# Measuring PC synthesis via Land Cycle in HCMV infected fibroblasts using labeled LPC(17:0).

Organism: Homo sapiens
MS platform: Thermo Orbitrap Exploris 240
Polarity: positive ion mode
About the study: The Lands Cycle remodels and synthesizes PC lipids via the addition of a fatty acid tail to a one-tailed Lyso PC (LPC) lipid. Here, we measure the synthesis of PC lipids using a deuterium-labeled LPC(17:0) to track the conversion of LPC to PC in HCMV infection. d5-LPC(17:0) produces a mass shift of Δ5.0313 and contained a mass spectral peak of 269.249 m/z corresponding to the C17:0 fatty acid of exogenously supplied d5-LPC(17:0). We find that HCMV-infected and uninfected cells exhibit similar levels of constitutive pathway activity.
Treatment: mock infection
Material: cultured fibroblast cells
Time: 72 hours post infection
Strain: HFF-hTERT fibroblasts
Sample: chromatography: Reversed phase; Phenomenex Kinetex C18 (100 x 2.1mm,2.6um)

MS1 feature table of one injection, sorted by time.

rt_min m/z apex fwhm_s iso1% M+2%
4.90 490.2906 6.0e4 11 - -
4.90 420.3321 5.9e4 8 - -
4.90 410.3475 4.7e4 16 - -
4.91 716.5515 6.3e4 8 - -
4.91 353.3050 5.8e4 9 - -
4.91 570.4735 4.8e4 6 - -
4.91 350.3265 4.8e4 13 - -
4.92 605.3565 1.9e5 12 - -
4.92 468.3085 1.2e5 9 - -
4.92 538.2876 3.9e4 6 - -
4.93 673.3435 5.2e4 4 - -
4.93 864.5259 4.8e4 6 - -
4.93 482.3609 4.2e4 11 - -
4.95 672.5257 8.0e4 9 - -
4.96 531.4078 5.3e4 15 - -
4.96 568.3009 4.5e4 9 - -
4.96 480.3454 4.3e4 6 - -
4.97 628.4991 1.3e5 9 - -
4.97 654.4343 8.4e4 9 40 -
4.97 733.5185 5.7e4 4 - -
4.97 460.3056 4.2e4 4 - -
4.97 906.2594 4.0e4 10 - -
4.99 711.5044 4.9e4 4 - -
5.00 689.9940 7.2e4 8 - -
5.00 762.2187 7.1e4 10 - -
5.00 541.4022 5.3e4 8 - -
5.01 287.2368 8.9e4 7 - -
5.01 306.2508 7.0e4 11 - -
5.02 259.2419 1.9e5 9 - -
5.02 381.2977 7.6e4 11 - -
5.02 536.3715 6.8e4 12 - -
5.02 544.3397 5.1e4 9 - -
5.02 655.4704 4.7e4 16 - -
5.02 585.4762 4.1e4 8 - -
5.03 676.4548 2.4e5 11 42 -
5.03 645.4658 1.0e5 4 74 -
5.03 475.2971 9.3e4 16 - -
5.03 427.3895 8.2e4 7 - -
5.03 425.1742 6.3e4 8 - -
5.03 667.9802 6.0e4 4 - -
5.03 689.4921 4.6e4 5 - -
5.03 904.6936 4.5e4 5 - -
5.04 305.2475 3.2e5 11 - -
5.04 554.3217 1.6e5 8 27 -
5.04 500.3944 1.3e5 20 - -
5.04 653.4549 6.0e4 8 - -
5.04 385.3789 5.8e4 8 - -
5.04 406.3679 5.3e4 8 - -
5.05 584.4730 1.7e5 8 - -
5.05 540.4468 1.5e5 8 - -
5.05 694.4657 1.3e5 9 52 -
5.05 576.3038 9.2e4 6 - -
5.05 674.4627 7.0e4 7 - -
5.05 314.3054 5.0e4 9 - -
5.05 521.3431 4.9e4 8 - -
5.05 282.9050 4.5e4 13 - -
5.05 908.2587 4.1e4 4 - -
5.06 511.5196 4.3e5 8 32 -
5.06 532.3397 3.2e5 7 35 -
5.06 601.4397 1.2e5 6 81 -
5.06 391.3206 1.0e5 9 - -
5.06 623.4525 1.0e5 5 84 -
5.06 533.5014 9.3e4 5 - -
5.06 738.4258 7.3e4 6 - -
5.06 492.3235 5.2e4 17 - -
5.06 639.4396 4.3e4 8 - -
5.07 324.3261 7.0e4 8 - -
5.07 600.4681 4.2e4 5 - -
5.07 340.2160 3.9e4 9 - -
5.08 654.3319 1.6e5 6 37 -
5.08 692.4499 1.3e5 8 - -
5.08 520.3397 1.1e5 8 - -
5.08 504.3062 7.9e4 8 - -
5.08 542.3217 6.6e4 7 - -
5.08 508.3760 5.7e4 8 - -
5.08 541.4505 4.9e4 8 - -
5.08 574.3869 4.5e4 6 - -
5.09 637.3052 2.2e5 6 44 -
5.09 685.4809 6.0e4 9 - -
5.09 379.3209 4.6e4 11 - -
5.09 818.6189 4.5e4 4 - -
5.11 496.4205 1.1e5 8 42 -
5.11 579.4264 9.7e4 6 86 -
5.11 374.3629 7.8e4 11 - -
5.11 774.5941 6.9e4 6 - -
5.11 962.7348 5.7e4 4 - -
5.11 693.4531 4.8e4 11 - -
5.11 376.3187 4.0e4 6 - -
5.12 370.3033 2.1e5 14 - -
5.12 539.5509 6.8e4 8 26 -
5.12 354.3367 6.4e4 8 - -
5.12 336.3261 5.1e4 19 - -
5.12 490.3849 4.1e4 6 - -
5.12 659.4651 4.1e4 6 - -
5.13 669.4862 2.7e5 9 38 12
5.13 251.0469 7.3e4 14 - -
5.13 557.4131 6.9e4 6 - -
5.13 350.8923 4.4e4 21 - -
5.14 664.4549 1.3e5 20 - -
5.14 482.3241 1.3e5 8 44 -
5.14 326.3054 9.6e4 9 - -
5.14 730.5675 9.0e4 5 - -
5.14 557.9152 7.8e4 5 79 -
5.14 508.3396 5.8e4 8 33 -
5.14 367.3208 4.1e4 8 - -
5.15 524.3710 3.9e5 9 32 -
5.15 530.3219 4.5e4 6 - -
5.16 529.4021 7.7e4 8 - -
5.16 452.3945 7.1e4 9 - -
5.16 560.3347 4.1e4 6 - -
5.17 331.2843 3.1e5 9 - -
5.17 401.2446 7.0e4 6 - -
5.17 374.3071 6.9e4 9 - -
5.18 600.5198 1.7e5 7 37 -
5.18 572.4885 1.0e5 9 - -
5.18 686.5415 8.5e4 5 55 -
5.18 626.4837 4.2e4 4 - -
5.20 341.2686 6.7e4 14 - -
5.20 268.2636 6.3e4 8 - -
5.20 519.4055 5.8e4 4 78 -
5.21 304.2611 2.1e5 7 - -
5.21 680.4501 1.0e5 15 53 -
5.21 665.4584 6.3e4 19 - -
5.21 398.3347 5.7e4 15 - -
5.21 257.2476 4.9e4 7 - -
5.21 340.3938 4.1e4 7 - -
5.22 642.5149 1.3e5 6 39 -
5.22 379.2626 8.3e4 8 - -
5.22 332.2876 7.1e4 8 - -
5.22 673.4811 7.1e4 6 35 -
5.22 704.4863 6.0e4 9 - -
5.22 383.3996 3.9e4 6 - -
5.23 240.2686 4.1e4 11 - -
5.24 568.3374 4.1e4 7 - -
5.25 708.4815 1.9e5 9 51 15
5.25 265.2525 1.4e5 8 18 -
5.25 546.3552 1.2e5 7 35 16
5.25 713.5125 7.0e4 6 - -
5.25 682.4660 6.3e4 8 54 -
5.25 792.0624 5.5e4 2 51 -
5.25 408.3684 4.5e4 8 - -
5.25 247.2420 4.3e4 15 - -
5.26 598.4888 1.6e5 6 38 -
5.26 550.3868 6.2e4 16 29 -
5.26 693.4866 4.5e4 6 - -
5.26 769.5472 4.2e4 6 105 -
5.27 548.4262 7.1e4 5 63 -
5.27 534.3557 5.6e4 8 - -
5.27 343.1693 5.0e4 11 - -
5.30 554.4628 1.1e5 6 32 -
5.30 706.4658 9.4e4 6 - -
5.30 747.5335 5.6e4 5 81 -
5.31 725.5211 9.3e4 4 82 -
5.31 374.2903 8.4e4 6 - -
5.31 379.2820 6.0e4 8 - -
5.31 357.3001 3.9e4 8 - -
5.32 303.2894 8.2e4 7 - -
5.33 696.4814 2.1e5 8 45 -
5.34 413.3238 2.2e5 6 27 -
5.34 391.3420 1.3e5 6 25 -
5.34 510.4365 8.0e4 6 - -
5.34 408.3684 6.7e4 6 - -
5.35 681.4948 1.6e5 5 81 -
5.35 703.5080 1.1e5 5 66 -
5.35 577.4472 1.1e5 6 71 -
5.35 303.2319 5.0e4 8 - -
5.36 690.4707 1.3e5 11 41 -
5.37 311.1795 6.6e4 12 - -
5.37 522.3556 4.9e4 9 - -
5.38 543.4180 3.7e5 6 26 6
5.38 659.4817 2.2e5 4 64 -
5.38 622.5156 9.1e4 7 36 -
5.38 678.4706 6.6e4 18 - -
5.38 378.3092 4.6e4 6 - -
5.38 466.4104 4.0e4 6 - -
5.39 637.4686 2.4e5 4 57 -
5.39 628.1950 5.2e4 11 65 41
5.39 297.2787 4.7e4 9 - -
5.39 383.3135 4.1e4 7 - -
5.41 722.4971 2.1e5 7 46 12
5.41 699.4967 1.2e5 6 44 -
5.41 372.3473 4.0e4 13 - -
5.42 332.3208 5.8e4 6 - -
5.42 356.3272 4.5e4 6 - -
5.43 615.4554 2.4e5 4 53 -
5.43 606.4683 1.6e5 5 58 -
5.43 351.2869 1.2e5 7 - -
5.43 350.3313 4.9e4 5 - -
5.44 372.3132 1.0e5 6 20 -
5.44 329.3051 4.7e4 7 - -
5.44 560.3713 4.2e4 6 - -
5.46 593.4423 2.0e5 5 68 -
5.46 419.2360 8.2e4 5 38 -
5.46 439.3394 6.4e4 4 29 30
5.46 369.3473 6.1e4 7 - -
5.46 420.3447 5.4e4 14 - -
5.47 398.3629 2.4e5 21 25 -
5.47 270.2792 1.7e5 7 23 -
5.48 635.4891 1.9e5 4 71 -
5.48 571.4292 1.6e5 5 90 -
5.48 380.3525 5.0e4 21 - -
5.48 669.4865 4.9e4 6 58 -
5.49 455.3346 6.5e4 5 - -
5.49 298.3104 4.5e4 8 - -
5.50 296.2949 6.1e4 6 - -
5.51 549.4160 1.4e5 7 66 -
5.51 283.2632 8.6e4 16 - -
5.52 434.1696 8.3e4 5 38 -
5.53 715.5281 2.3e5 7 48 11
5.53 664.5102 1.7e5 6 82 -
5.53 704.4864 1.6e5 9 58 -
5.53 527.4026 1.2e5 6 62 -
5.53 626.3535 7.8e4 5 38 -
5.53 683.5016 7.3e4 6 57 -
5.53 309.2786 6.0e4 7 - -
5.54 339.2869 4.2e5 6 21 -
5.54 317.3049 1.5e5 4 29 -
5.54 487.4470 1.4e5 6 - -
5.54 814.6247 6.2e4 3 - -
5.54 710.4475 5.2e4 4 - -
5.54 237.0793 4.9e4 4 - -
5.55 710.4969 8.1e4 8 - -
5.55 651.5674 5.9e4 9 - -
5.55 992.7463 4.5e4 4 - -
5.56 505.3896 9.8e4 4 58 -
5.56 427.3393 9.2e4 6 - -
5.56 693.6142 8.3e4 13 52 -
5.56 736.5125 7.3e4 8 - -
5.56 709.5184 6.8e4 8 - -
5.56 536.3708 6.3e4 8 - -
5.56 558.3527 4.2e4 4 - -
5.57 724.5125 1.7e5 6 52 -
5.57 385.4153 1.7e5 5 32 -
5.57 539.5507 1.3e5 4 - -
5.57 342.3368 1.0e5 6 - -
5.57 530.4207 8.9e4 9 - -
5.57 948.7193 6.6e4 4 - -
5.57 562.4100 6.0e4 8 - -
5.57 492.4272 5.5e4 3 - -
5.57 746.4943 4.9e4 6 - -
5.57 309.2904 4.4e4 4 - -
5.57 420.3194 4.1e4 4 - -
5.58 693.5308 1.8e5 5 82 -
5.58 483.3467 9.7e4 30 - -
5.58 397.2921 5.8e4 11 - -
5.58 214.2165 4.2e4 6 - -
5.59 692.4863 2.6e5 7 44 -
5.59 589.5643 1.0e5 4 51 -
5.59 737.5151 4.5e4 9 - -
5.59 431.2425 4.2e4 4 - -
5.59 574.3161 4.1e4 9 - -
5.60 499.1566 8.7e4 6 - -
5.60 483.3767 7.4e4 4 48 -
5.60 301.2113 6.0e4 4 - -
5.60 812.5878 5.0e4 6 - -
5.60 228.2322 4.1e4 6 - -
5.62 431.1693 1.4e5 6 - -
5.62 313.2051 7.7e4 6 - -
5.62 770.5990 6.5e4 4 - -
5.62 610.4882 6.1e4 3 51 -
5.62 386.3993 4.8e4 5 - -
5.63 355.2519 1.1e5 7 - -
5.63 471.2139 1.0e5 5 - -
5.63 363.1818 1.0e5 6 - -
5.63 641.4037 7.0e4 3 - -
5.63 664.5854 6.3e4 4 - -
5.64 365.3027 4.2e5 5 27 -
5.64 368.4251 3.2e5 6 27 -
5.64 722.5523 1.7e5 4 66 -
5.64 363.2525 8.5e4 9 - -
5.64 295.1946 7.1e4 5 - -
5.65 343.3208 2.0e5 4 19 -
5.65 406.2976 1.8e5 5 - -
5.65 443.2679 1.6e5 4 26 -
5.65 734.5335 1.5e5 8 - -
5.65 385.3121 1.2e5 5 39 -
5.65 826.7305 1.1e5 3 - -
5.65 449.3407 9.9e4 6 39 -
5.65 767.6354 9.1e4 6 61 -
5.65 428.2794 8.7e4 6 - -
5.65 450.3044 8.6e4 5 - -
5.65 798.7184 8.4e4 4 - -
5.65 421.3094 7.8e4 5 - -
5.65 213.1850 5.5e4 5 - -
5.65 446.3456 5.2e4 6 - -
5.65 511.2556 5.1e4 4 - -
5.65 732.5532 4.6e4 6 - -
5.65 988.5853 4.3e4 4 - -
5.65 445.1198 4.3e4 16 - -
5.66 429.2755 3.2e5 5 24 -
5.66 285.2791 2.7e5 4 22 -
5.66 267.2682 2.2e5 5 21 -
5.66 486.4320 2.1e5 6 36 -
5.66 451.3006 1.4e5 5 - -
5.66 750.5281 1.3e5 6 40 -
5.66 296.2949 6.8e4 6 - -
5.66 473.2830 6.6e4 3 - -
5.66 416.3543 6.2e4 5 - -
5.66 485.4361 5.6e4 5 - -
5.66 282.2217 5.0e4 26 - -
5.66 693.4545 4.3e4 7 - -
5.67 739.6059 3.9e5 4 35 -
5.67 460.4360 3.5e5 5 31 -
5.67 771.5745 2.8e5 5 38 -
5.67 397.2715 1.6e5 6 - -
5.67 425.3041 1.6e5 5 29 -
5.67 611.3423 1.5e5 4 35 -
5.67 688.4998 1.2e5 4 35 -
5.67 726.5726 1.2e5 3 47 -
5.67 444.3855 9.2e4 6 - -
5.67 449.2851 8.4e4 5 - -
5.67 702.4423 8.0e4 4 - -
5.67 469.3114 6.9e4 4 - -
5.67 777.5470 4.5e4 6 - -
5.67 377.1961 4.5e4 25 - -
5.68 718.5022 1.9e5 7 64 -
5.68 786.5360 1.7e5 3 40 27
5.68 752.0748 1.1e5 4 - -
5.68 735.5362 8.5e4 6 - -
5.68 816.6411 6.6e4 5 34 -
5.68 465.2497 6.2e4 5 - -
5.68 707.3974 5.4e4 4 - -
5.68 772.5193 5.1e4 3 - -
5.68 503.1074 4.2e4 11 - -
5.70 310.3105 3.4e5 6 17 -
5.70 960.6615 5.5e4 4 - -
5.70 298.3105 4.8e4 9 - -
5.70 437.3238 4.3e4 19 - -
5.70 965.6173 4.0e4 4 - -
5.71 702.2139 1.2e5 6 57 68
5.71 677.5830 1.0e5 6 48 -
5.71 462.1465 5.0e4 14 - -
5.71 440.3021 4.3e4 28 - -
5.72 780.5940 7.7e4 3 77 -
5.73 825.6775 1.8e5 4 44 -
5.73 682.5463 1.6e5 4 41 -
5.73 772.6149 6.2e4 4 59 -
5.74 407.2768 8.5e4 5 - -
5.74 486.4152 6.8e4 6 47 -
5.75 394.3466 1.2e5 8 - -
5.75 379.2991 4.9e4 4 - -
5.75 743.5815 4.9e4 5 54 -
5.75 738.5280 4.1e4 7 - -
5.76 809.6142 7.1e4 4 71 -
5.76 385.2949 6.1e4 4 - -
5.76 719.6295 6.0e4 8 - -
5.76 728.5884 5.8e4 5 - -
5.76 348.3473 4.0e4 4 - -
5.77 711.5331 2.3e5 4 40 14
5.77 743.5578 9.2e4 4 30 -
5.77 441.3550 6.8e4 3 - -
5.78 423.3233 2.8e5 4 37 -
5.78 883.7194 1.9e5 5 57 -
5.78 706.5020 9.5e4 6 51 -
5.78 732.5177 7.0e4 16 - -
5.78 838.6352 5.4e4 3 93 -
5.78 411.3077 4.1e4 6 - -
5.78 395.3503 4.0e4 11 - -
5.79 410.3479 4.6e4 4 - -
5.79 400.4150 4.6e4 4 - -
5.79 617.4660 4.2e4 7 - -
5.79 772.2737 3.9e4 9 - -
5.80 638.5200 2.7e5 3 28 -
5.80 684.5620 8.3e4 5 33 -
5.80 502.4616 5.5e4 5 - -
5.81 240.2686 1.3e5 12 22 -
5.81 336.3262 6.5e4 11 - -
5.83 648.4599 4.9e4 7 - -
5.83 471.3845 4.6e4 6 - -
5.83 417.2743 4.3e4 5 - -
5.84 325.3102 9.5e4 4 30 -
5.85 379.3182 6.9e4 4 - -
5.85 941.7610 6.9e4 6 72 -
5.85 383.3157 6.7e4 4 - -
5.85 674.5045 5.8e4 9 56 -
5.86 640.5358 7.5e4 5 - -
5.87 540.5350 5.8e4 7 - -
5.87 562.4102 4.1e4 12 - -
5.87 602.4468 4.0e4 15 - -
5.88 736.5490 1.4e5 5 44 -
5.88 747.5367 6.1e4 9 - -
5.88 999.8037 4.6e4 5 95 -
5.88 311.2945 4.3e4 21 - -
5.89 778.5586 5.6e4 5 69 -
5.90 594.4938 2.7e5 4 42 -
5.90 596.5094 6.4e4 6 - -
5.90 436.3426 4.4e4 17 - -
5.92 803.5428 3.8e5 5 52 19
5.92 298.3104 1.7e5 5 - -
5.92 1169.7155 1.4e5 5 46 -
5.92 746.5330 1.3e5 12 - -
5.92 266.2842 9.1e4 8 - -
5.93 464.3733 2.9e5 19 34 -
5.93 435.3217 2.7e5 11 25 -
5.93 798.5881 1.6e5 3 44 -
5.93 429.2402 1.5e5 11 35 -
5.93 261.1485 1.3e5 9 22 -
5.93 490.3891 1.1e5 11 37 -
5.93 1191.6966 7.7e4 4 - -
5.93 722.5321 6.2e4 8 57 -
